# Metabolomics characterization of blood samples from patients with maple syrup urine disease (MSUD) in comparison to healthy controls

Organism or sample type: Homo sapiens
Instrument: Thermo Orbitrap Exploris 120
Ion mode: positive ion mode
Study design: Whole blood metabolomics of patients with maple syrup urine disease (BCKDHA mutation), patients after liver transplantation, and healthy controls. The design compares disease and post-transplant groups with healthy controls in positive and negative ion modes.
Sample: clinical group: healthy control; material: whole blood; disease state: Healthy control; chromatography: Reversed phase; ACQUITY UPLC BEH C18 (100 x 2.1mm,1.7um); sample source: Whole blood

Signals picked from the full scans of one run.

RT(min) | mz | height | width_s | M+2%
0.42 | 400.9388 | 1.1e6 | 2 | -
0.42 | 257.9771 | 1.0e6 | 2 | 25
0.42 | 222.9787 | 7.5e5 | 2 | -
0.42 | 223.9889 | 7.4e5 | 3 | -
0.42 | 442.8784 | 7.4e5 | 2 | 35
0.42 | 115.9886 | 5.1e5 | 3 | -
0.42 | 142.0350 | 4.9e5 | 3 | -
0.42 | 259.0149 | 4.5e5 | 2 | -
0.42 | 328.8979 | 4.1e5 | 3 | -
0.42 | 173.0295 | 3.6e5 | 2 | -
0.42 | 169.0458 | 3.6e5 | 2 | -
0.42 | 399.9068 | 3.0e5 | 2 | -
0.42 | 460.8889 | 3.0e5 | 2 | -
0.42 | 403.9374 | 2.7e5 | 2 | -
0.42 | 382.9284 | 2.6e5 | 2 | -
0.42 | 514.8839 | 2.4e5 | 2 | -
0.42 | 190.9887 | 2.4e5 | 3 | -
0.42 | 262.9562 | 2.4e5 | 2 | -
0.42 | 165.0356 | 2.3e5 | 2 | -
0.42 | 255.9440 | 1.9e5 | 2 | -
0.42 | 256.9820 | 1.9e5 | 2 | -
0.42 | 70.9796 | 1.8e5 | 2 | -
0.42 | 101.0085 | 1.5e5 | 2 | -
0.42 | 82.0138 | 1.3e5 | 2 | -
0.43 | 346.9085 | 1.2e6 | 3 | -
0.43 | 330.9309 | 1.2e6 | 3 | 26
0.43 | 364.9190 | 6.9e5 | 2 | -
0.43 | 116.0708 | 6.8e5 | 2 | -
0.43 | 302.9361 | 6.7e5 | 3 | -
0.43 | 458.8561 | 4.8e5 | 2 | -
0.43 | 312.9204 | 4.0e5 | 2 | -
0.43 | 362.8862 | 3.6e5 | 2 | -
0.43 | 220.9435 | 3.6e5 | 2 | -
0.43 | 400.9031 | 3.1e5 | 2 | -
0.43 | 426.9007 | 2.9e5 | 3 | -
0.43 | 572.8363 | 2.7e5 | 2 | -
0.43 | 528.8641 | 2.3e5 | 2 | -
0.43 | 160.9931 | 2.2e5 | 4 | -
0.43 | 287.0575 | 2.2e5 | 1 | -
0.43 | 344.8755 | 2.1e5 | 2 | -
0.43 | 268.9481 | 2.0e5 | 2 | -
0.43 | 261.0122 | 1.7e5 | 2 | -
0.43 | 427.9021 | 1.7e5 | 2 | -
0.43 | 428.8983 | 1.4e5 | 2 | -
0.43 | 558.8567 | 1.4e5 | 2 | -
0.43 | 205.2297 | 1.4e5 | 3 | -
0.43 | 130.0863 | 3.9e5 | 2 | -
0.43 | 556.8590 | 2.8e5 | 2 | -
0.43 | 380.8967 | 1.3e5 | 2 | -
0.44 | 284.9383 | 4.4e5 | 2 | -
0.44 | 335.9116 | 2.8e5 | 2 | -
0.44 | 215.0876 | 2.7e5 | 1 | -
0.44 | 398.9183 | 2.3e5 | 1 | -
0.44 | 436.8739 | 2.1e5 | 1 | -
0.44 | 414.8933 | 1.6e5 | 1 | -
0.44 | 268.9605 | 8.1e5 | 2 | -
0.44 | 434.8501 | 7.7e5 | 2 | 35
0.44 | 334.9105 | 7.1e5 | 2 | -
0.44 | 284.9341 | 6.3e5 | 2 | -
0.44 | 418.8746 | 5.7e5 | 2 | -
0.44 | 350.8892 | 5.7e5 | 2 | -
0.44 | 450.8244 | 5.3e5 | 2 | -
0.44 | 266.9276 | 4.7e5 | 2 | -
0.44 | 187.1917 | 4.5e5 | 4 | -
0.44 | 300.9117 | 4.4e5 | 2 | -
0.44 | 282.9010 | 4.3e5 | 2 | -
0.44 | 318.9373 | 3.8e5 | 1 | -
0.44 | 154.9801 | 3.8e5 | 2 | -
0.44 | 554.8482 | 3.5e5 | 2 | -
0.44 | 286.9319 | 2.7e5 | 1 | -
0.44 | 352.8829 | 2.5e5 | 1 | -
0.44 | 420.8975 | 2.5e5 | 1 | -
0.44 | 270.9581 | 2.3e5 | 1 | -
0.44 | 250.9498 | 2.3e5 | 1 | -
0.44 | 382.8403 | 2.0e5 | 1 | -
0.44 | 170.9576 | 2.0e5 | 2 | -
0.44 | 266.9237 | 1.9e5 | 1 | -
0.44 | 548.8320 | 1.8e5 | 1 | -
0.44 | 168.9210 | 1.8e5 | 2 | -
0.44 | 298.8790 | 1.8e5 | 2 | -
0.44 | 532.8569 | 1.8e5 | 1 | -
0.44 | 616.8185 | 1.7e5 | 1 | -
0.44 | 700.7754 | 1.6e5 | 2 | -
0.44 | 252.8824 | 1.2e6 | 2 | -
0.44 | 502.8350 | 1.1e6 | 2 | 47
0.44 | 518.8100 | 8.4e5 | 2 | 47
0.44 | 486.8606 | 6.8e5 | 2 | -
0.44 | 366.8619 | 6.3e5 | 2 | -
0.44 | 204.9570 | 6.1e5 | 2 | -
0.44 | 586.7981 | 5.5e5 | 2 | -
0.44 | 220.9345 | 5.5e5 | 2 | -
0.44 | 570.8227 | 5.0e5 | 1 | -
0.44 | 654.7852 | 4.9e5 | 1 | -
0.44 | 220.9309 | 4.7e5 | 2 | -
0.44 | 670.7602 | 4.7e5 | 1 | -
0.44 | 534.7872 | 4.6e5 | 2 | -
0.44 | 152.9471 | 4.4e5 | 2 | -
0.44 | 602.7735 | 3.7e5 | 1 | -
0.44 | 402.8985 | 3.7e5 | 2 | -
0.44 | 638.8107 | 3.3e5 | 1 | -
0.44 | 722.7726 | 3.1e5 | 1 | -
0.44 | 470.8865 | 2.9e5 | 1 | -
0.44 | 588.7953 | 2.4e5 | 1 | -
0.44 | 572.8199 | 2.4e5 | 2 | -
0.44 | 790.7591 | 2.3e5 | 1 | -
0.44 | 656.7823 | 2.2e5 | 1 | -
0.44 | 706.7985 | 2.2e5 | 2 | -
0.44 | 136.9697 | 2.0e5 | 2 | -
0.44 | 550.7633 | 2.0e5 | 1 | -
0.44 | 622.8357 | 1.8e5 | 1 | -
0.44 | 282.9055 | 1.7e5 | 1 | -
0.44 | 404.8962 | 1.7e5 | 1 | -
0.44 | 231.2179 | 1.6e5 | 2 | -
0.45 | 440.8671 | 1.5e6 | 2 | 26
0.45 | 404.8289 | 1.3e6 | 2 | -
0.45 | 420.8051 | 7.3e5 | 1 | -
0.45 | 592.8164 | 7.1e5 | 2 | -
0.45 | 356.9056 | 7.1e5 | 2 | -
0.45 | 508.8548 | 5.1e5 | 2 | -
0.45 | 324.8621 | 4.9e5 | 2 | -
0.45 | 406.8250 | 4.8e5 | 2 | -
0.45 | 272.9445 | 4.5e5 | 2 | -
0.45 | 424.8932 | 4.5e5 | 2 | -
0.45 | 738.7468 | 3.7e5 | 1 | 57
0.45 | 806.7342 | 3.1e5 | 1 | -
0.45 | 594.8136 | 2.6e5 | 1 | -
0.45 | 822.7081 | 2.4e5 | 1 | -
0.45 | 686.7338 | 2.2e5 | 1 | -
0.45 | 308.8881 | 1.7e5 | 1 | -
0.45 | 536.7838 | 1.7e5 | 1 | -
0.45 | 492.8808 | 1.4e5 | 1 | -
0.45 | 340.9317 | 1.3e5 | 1 | -
0.45 | 488.7916 | 1.4e6 | 2 | -
0.45 | 556.7783 | 1.3e6 | 2 | -
0.45 | 524.8290 | 1.3e6 | 1 | -
0.45 | 608.7907 | 1.2e6 | 1 | 40
0.45 | 624.7654 | 1.1e6 | 1 | -
0.45 | 692.7527 | 9.4e5 | 1 | 43
0.45 | 640.7401 | 7.9e5 | 1 | -
0.45 | 676.7781 | 7.7e5 | 1 | -
0.45 | 708.7274 | 7.2e5 | 1 | -
0.45 | 572.7535 | 6.2e5 | 2 | -
0.45 | 760.7401 | 6.2e5 | 1 | -
0.45 | 298.1873 | 5.6e5 | 3 | -
0.45 | 776.7146 | 5.4e5 | 1 | 49
0.45 | 558.7753 | 5.3e5 | 1 | -
0.45 | 490.7886 | 5.1e5 | 1 | -
0.45 | 626.7625 | 4.6e5 | 1 | -
0.45 | 724.7017 | 4.5e5 | 1 | -
0.45 | 710.7251 | 4.4e5 | 1 | -
0.45 | 744.7665 | 4.2e5 | 1 | -
0.45 | 660.8039 | 4.1e5 | 1 | -
0.45 | 526.8265 | 3.9e5 | 2 | -
0.45 | 844.7017 | 3.9e5 | 1 | -
0.45 | 860.6768 | 3.8e5 | 1 | -
0.45 | 762.7379 | 3.4e5 | 1 | -
0.45 | 642.7375 | 3.3e5 | 1 | -
0.45 | 656.7150 | 2.9e5 | 1 | -
0.45 | 754.7200 | 2.7e5 | 1 | -
0.45 | 422.8031 | 2.6e5 | 1 | -
0.45 | 574.7509 | 2.6e5 | 1 | -
0.45 | 381.1675 | 2.6e5 | 5 | -
0.45 | 726.6999 | 2.5e5 | 1 | -
0.45 | 794.6865 | 2.4e5 | 1 | -
0.45 | 728.7913 | 2.1e5 | 1 | -
0.45 | 254.8806 | 2.0e5 | 1 | -
0.45 | 784.7352 | 1.9e5 | 2 | -
0.45 | 884.6684 | 1.8e5 | 1 | -
0.45 | 476.8106 | 1.8e5 | 1 | -
0.45 | 392.8495 | 1.6e5 | 1 | -
0.45 | 838.6805 | 1.5e5 | 1 | -
0.46 | 662.7328 | 1.6e6 | 1 | -
0.46 | 458.7701 | 1.2e6 | 1 | -
0.46 | 174.9380 | 1.0e6 | 2 | -
0.46 | 462.8617 | 1.0e6 | 2 | -
0.46 | 730.7203 | 9.9e5 | 1 | -
0.46 | 546.8232 | 9.9e5 | 1 | -
0.46 | 630.7847 | 9.6e5 | 1 | -
0.46 | 714.7462 | 8.8e5 | 1 | -
0.46 | 580.7688 | 7.9e5 | 1 | -
0.46 | 542.7314 | 7.5e5 | 1 | -
0.46 | 746.6944 | 7.4e5 | 1 | -
0.46 | 678.7066 | 7.1e5 | 1 | -
0.46 | 596.7431 | 6.2e5 | 1 | -
0.46 | 664.7305 | 6.2e5 | 1 | -
0.46 | 564.7948 | 6.2e5 | 1 | -
0.46 | 814.6817 | 5.9e5 | 1 | -
0.46 | 798.7075 | 5.8e5 | 1 | -
0.46 | 294.8435 | 5.4e5 | 2 | -
0.46 | 610.7190 | 5.3e5 | 1 | -
0.46 | 648.7562 | 5.3e5 | 1 | -
0.46 | 378.9003 | 4.9e5 | 2 | -
0.46 | 698.7724 | 4.8e5 | 1 | -
0.46 | 460.7679 | 4.7e5 | 1 | -
0.46 | 112.0871 | 4.6e5 | 5 | -
0.46 | 614.8107 | 4.5e5 | 1 | -
0.46 | 680.7046 | 4.2e5 | 1 | -
0.46 | 732.7176 | 4.0e5 | 1 | -
0.46 | 544.7294 | 3.9e5 | 1 | -
0.46 | 244.9236 | 3.7e5 | 2 | -
0.46 | 716.7452 | 3.7e5 | 1 | -
0.46 | 530.8494 | 3.3e5 | 1 | -
0.46 | 504.7667 | 3.2e5 | 1 | -
0.46 | 328.8849 | 3.2e5 | 2 | -
0.46 | 762.6698 | 3.0e5 | 1 | -
0.46 | 800.7066 | 2.8e5 | 1 | -
0.46 | 309.1251 | 2.8e5 | 5 | -
0.46 | 360.9575 | 2.4e5 | 1 | -
0.46 | 446.8877 | 2.3e5 | 1 | -
0.46 | 446.7920 | 2.3e5 | 1 | -
0.46 | 276.9964 | 2.3e5 | 2 | -
0.46 | 766.7590 | 2.2e5 | 1 | -
0.46 | 344.9837 | 2.0e5 | 2 | -
0.46 | 548.8214 | 1.9e5 | 1 | -
0.46 | 362.8309 | 1.4e5 | 1 | -
0.46 | 106.9508 | 1.5e6 | 3 | -
0.46 | 90.9768 | 1.4e6 | 3 | -
0.46 | 441.1886 | 1.0e6 | 5 | -
0.46 | 226.9515 | 8.8e5 | 2 | -
0.46 | 374.8086 | 6.5e5 | 2 | -
0.46 | 310.9128 | 4.8e5 | 2 | -
0.46 | 278.8695 | 4.0e5 | 2 | -
0.46 | 158.9641 | 3.7e5 | 3 | -
0.46 | 376.8066 | 2.3e5 | 1 | -
0.46 | 166.9507 | 1.9e5 | 4 | -
0.46 | 336.1434 | 1.3e5 | 1 | -
0.47 | 400.8193 | 1.6e6 | 2 | -
0.47 | 502.7522 | 1.6e6 | 1 | -
0.47 | 434.7647 | 1.3e6 | 2 | -
0.47 | 468.8069 | 1.3e6 | 1 | -
0.47 | 486.7783 | 1.1e6 | 1 | -
0.47 | 568.7422 | 1.1e6 | 1 | -
0.47 | 516.7282 | 9.4e5 | 1 | -
0.47 | 518.7257 | 8.8e5 | 1 | -
0.47 | 402.8167 | 8.4e5 | 2 | -
0.47 | 552.7685 | 7.4e5 | 1 | -
0.47 | 584.7160 | 7.0e5 | 1 | -
0.47 | 570.7400 | 6.4e5 | 1 | -
0.47 | 223.0246 | 6.1e5 | 3 | -
0.47 | 470.8042 | 5.1e5 | 1 | -
0.47 | 554.7659 | 5.0e5 | 1 | -
0.47 | 448.7410 | 5.0e5 | 2 | -
0.47 | 704.7169 | 4.9e5 | 1 | -
0.47 | 452.8330 | 4.8e5 | 1 | -
0.47 | 348.8265 | 4.2e5 | 1 | -
0.47 | 450.7382 | 4.0e5 | 1 | -
0.47 | 504.7501 | 3.9e5 | 1 | -
0.47 | 386.8427 | 3.9e5 | 1 | -
0.47 | 364.8005 | 3.4e5 | 1 | -
0.47 | 420.7884 | 3.0e5 | 1 | -
0.47 | 310.8370 | 2.9e5 | 1 | -
0.47 | 488.7765 | 2.7e5 | 1 | -
0.47 | 602.6908 | 2.6e5 | 1 | -
0.47 | 312.8346 | 2.3e5 | 1 | -
0.47 | 332.8527 | 2.2e5 | 1 | -
0.47 | 764.6696 | 2.0e5 | 1 | -
0.47 | 126.9209 | 1.7e5 | 2 | -
0.47 | 418.7908 | 1.5e6 | 2 | -
0.47 | 348.8058 | 8.5e5 | 2 | -
0.47 | 384.8454 | 7.4e5 | 1 | -
0.47 | 558.7134 | 7.2e5 | 2 | -
0.47 | 209.0089 | 6.8e5 | 3 | -
0.47 | 560.7108 | 6.5e5 | 2 | -
0.47 | 350.8034 | 6.3e5 | 2 | -
0.47 | 180.9039 | 5.8e5 | 4 | -
0.47 | 316.8579 | 5.4e5 | 2 | -
0.47 | 702.6304 | 5.0e5 | 1 | -
0.47 | 334.8294 | 5.0e5 | 2 | -
0.47 | 728.6343 | 4.7e5 | 1 | -
0.47 | 644.6723 | 4.6e5 | 2 | -
0.47 | 364.7799 | 4.6e5 | 2 | -
0.47 | 712.6597 | 4.5e5 | 1 | -
0.47 | 542.7403 | 4.4e5 | 1 | -
0.47 | 544.7374 | 4.3e5 | 1 | -
0.47 | 734.5794 | 4.0e5 | 1 | -
0.47 | 642.6750 | 3.9e5 | 1 | -
0.47 | 626.7009 | 3.6e5 | 1 | -
0.47 | 660.6463 | 3.5e5 | 1 | -
0.47 | 326.8149 | 3.5e5 | 2 | -
0.47 | 710.6623 | 3.4e5 | 1 | -
0.47 | 213.2073 | 3.2e5 | 1 | -
0.47 | 198.8544 | 3.2e5 | 2 | -
0.47 | 700.6339 | 2.9e5 | 1 | -
0.47 | 436.7624 | 2.8e5 | 1 | -
0.47 | 590.6602 | 2.6e5 | 1 | -
0.47 | 592.6584 | 2.2e5 | 1 | -
0.47 | 318.8555 | 2.1e5 | 2 | -
0.48 | 171.0530 | 1.5e6 | 2 | -
0.48 | 490.7260 | 1.4e6 | 2 | -
0.48 | 492.7233 | 1.3e6 | 2 | -
0.48 | 474.7520 | 1.3e6 | 2 | -
0.48 | 476.7493 | 1.1e6 | 2 | -
0.48 | 390.7906 | 1.0e6 | 2 | -
0.48 | 332.8319 | 1.0e6 | 2 | -
0.48 | 508.6970 | 8.3e5 | 2 | -
0.48 | 506.6996 | 8.1e5 | 2 | -
0.48 | 284.8137 | 7.5e5 | 2 | -
0.48 | 234.8937 | 6.6e5 | 2 | -
0.48 | 458.7782 | 6.4e5 | 2 | -
0.48 | 193.0350 | 6.1e5 | 3 | -
0.48 | 576.6845 | 6.0e5 | 2 | -
0.48 | 574.6872 | 5.7e5 | 1 | -
0.48 | 460.7757 | 5.6e5 | 2 | -
0.48 | 634.6432 | 5.4e5 | 1 | -
0.48 | 548.6847 | 5.3e5 | 2 | -
0.48 | 718.6052 | 5.1e5 | 1 | -
0.48 | 185.0687 | 4.9e5 | 4 | -
0.48 | 624.6147 | 4.4e5 | 2 | -
0.48 | 650.6180 | 4.2e5 | 2 | -
0.48 | 478.7468 | 4.2e5 | 2 | -
0.48 | 618.6696 | 3.9e5 | 2 | -
0.48 | 438.7124 | 3.7e5 | 2 | -
0.48 | 582.6299 | 3.6e5 | 2 | -
0.48 | 632.6462 | 3.2e5 | 1 | -
0.48 | 666.5945 | 3.2e5 | 1 | -
0.48 | 792.5381 | 3.1e5 | 1 | -
0.48 | 760.5885 | 3.1e5 | 1 | -
0.48 | 366.7773 | 3.0e5 | 1 | -
0.48 | 802.5673 | 3.0e5 | 1 | -
0.48 | 776.5629 | 3.0e5 | 1 | -
0.48 | 580.6320 | 2.8e5 | 1 | -
0.48 | 522.6726 | 2.8e5 | 1 | -
0.48 | 704.6282 | 2.8e5 | 1 | -
0.48 | 686.6562 | 2.8e5 | 1 | -
0.48 | 354.7718 | 2.8e5 | 2 | -
0.48 | 486.6895 | 2.8e5 | 1 | -
0.48 | 394.7853 | 2.5e5 | 2 | -
0.48 | 338.7978 | 2.5e5 | 2 | -
0.48 | 620.6670 | 2.4e5 | 1 | -
0.48 | 216.9227 | 2.3e5 | 2 | -
0.48 | 720.6022 | 2.2e5 | 1 | -
0.48 | 648.6205 | 2.2e5 | 1 | -
0.48 | 177.0611 | 2.0e5 | 2 | -
0.48 | 740.5276 | 1.6e5 | 1 | -
0.48 | 227.1156 | 1.5e6 | 2 | -
0.48 | 194.0326 | 1.4e6 | 2 | -
0.48 | 482.6945 | 1.4e6 | 2 | -
0.48 | 414.7069 | 1.3e6 | 2 | -
0.48 | 480.6972 | 1.3e6 | 2 | -
0.48 | 466.7204 | 1.1e6 | 2 | -
0.48 | 216.0146 | 1.0e6 | 2 | -
0.48 | 412.7097 | 1.0e6 | 2 | -
0.48 | 295.1030 | 9.4e5 | 1 | -
0.48 | 231.9885 | 9.3e5 | 2 | -
0.48 | 464.7232 | 9.2e5 | 2 | -
0.48 | 498.6683 | 9.0e5 | 2 | -
0.48 | 338.7770 | 9.0e5 | 2 | -
0.48 | 328.7482 | 8.7e5 | 2 | -
0.48 | 392.7878 | 7.8e5 | 2 | -
0.48 | 340.7744 | 7.7e5 | 2 | -
0.48 | 196.8570 | 7.4e5 | 2 | -
0.48 | 496.6711 | 7.4e5 | 2 | -
0.48 | 245.2336 | 7.0e5 | 2 | -
0.48 | 484.6919 | 6.8e5 | 2 | -
0.48 | 550.6820 | 6.1e5 | 2 | -
0.48 | 324.8003 | 5.9e5 | 2 | -
0.48 | 566.6555 | 5.9e5 | 2 | -
0.48 | 500.6657 | 5.6e5 | 2 | -
0.48 | 468.7178 | 5.5e5 | 2 | -
0.48 | 151.9511 | 5.2e5 | 2 | -
0.48 | 564.6587 | 5.0e5 | 2 | -
0.48 | 556.6271 | 4.8e5 | 2 | -
0.48 | 152.0682 | 4.7e5 | 1 | -
0.48 | 199.0843 | 4.6e5 | 2 | -
0.48 | 354.7510 | 4.5e5 | 2 | -
0.48 | 708.5763 | 4.4e5 | 1 | -
0.48 | 490.6366 | 4.1e5 | 2 | -
0.48 | 440.7096 | 4.1e5 | 2 | -
0.48 | 534.7089 | 3.8e5 | 1 | -
0.48 | 626.6120 | 3.8e5 | 1 | -
0.48 | 692.6022 | 3.7e5 | 1 | -
0.48 | 608.6411 | 3.7e5 | 1 | -
0.48 | 374.8165 | 3.6e5 | 2 | -
0.48 | 155.0791 | 3.5e5 | 2 | -
0.48 | 568.6530 | 3.5e5 | 2 | -
0.48 | 552.6794 | 3.4e5 | 2 | -
0.48 | 640.5890 | 3.4e5 | 1 | -
0.48 | 183.1104 | 3.4e5 | 1 | -
0.48 | 636.6409 | 3.3e5 | 1 | -
0.48 | 252.8658 | 3.1e5 | 2 | -
0.48 | 694.5990 | 3.0e5 | 1 | -
0.48 | 572.6002 | 3.0e5 | 1 | -
0.48 | 724.5507 | 2.9e5 | 1 | -
0.48 | 710.5731 | 2.9e5 | 1 | -
0.48 | 169.0947 | 2.9e5 | 4 | -
0.48 | 656.5636 | 2.7e5 | 1 | -
0.48 | 616.6725 | 2.7e5 | 1 | -
0.48 | 676.6247 | 2.7e5 | 1 | -
0.48 | 430.6809 | 2.6e5 | 2 | -
0.48 | 784.5061 | 2.6e5 | 1 | -
0.48 | 610.6379 | 2.6e5 | 1 | -
0.48 | 642.5864 | 2.5e5 | 1 | -
0.48 | 376.8137 | 2.5e5 | 2 | -
0.48 | 782.5090 | 2.4e5 | 1 | -
0.48 | 726.5486 | 2.4e5 | 1 | -
0.48 | 778.5595 | 2.3e5 | 1 | -
0.48 | 622.6177 | 2.3e5 | 1 | -
0.48 | 768.5314 | 2.3e5 | 1 | -
0.48 | 752.5569 | 2.0e5 | 1 | -
0.48 | 452.7442 | 1.9e5 | 1 | -
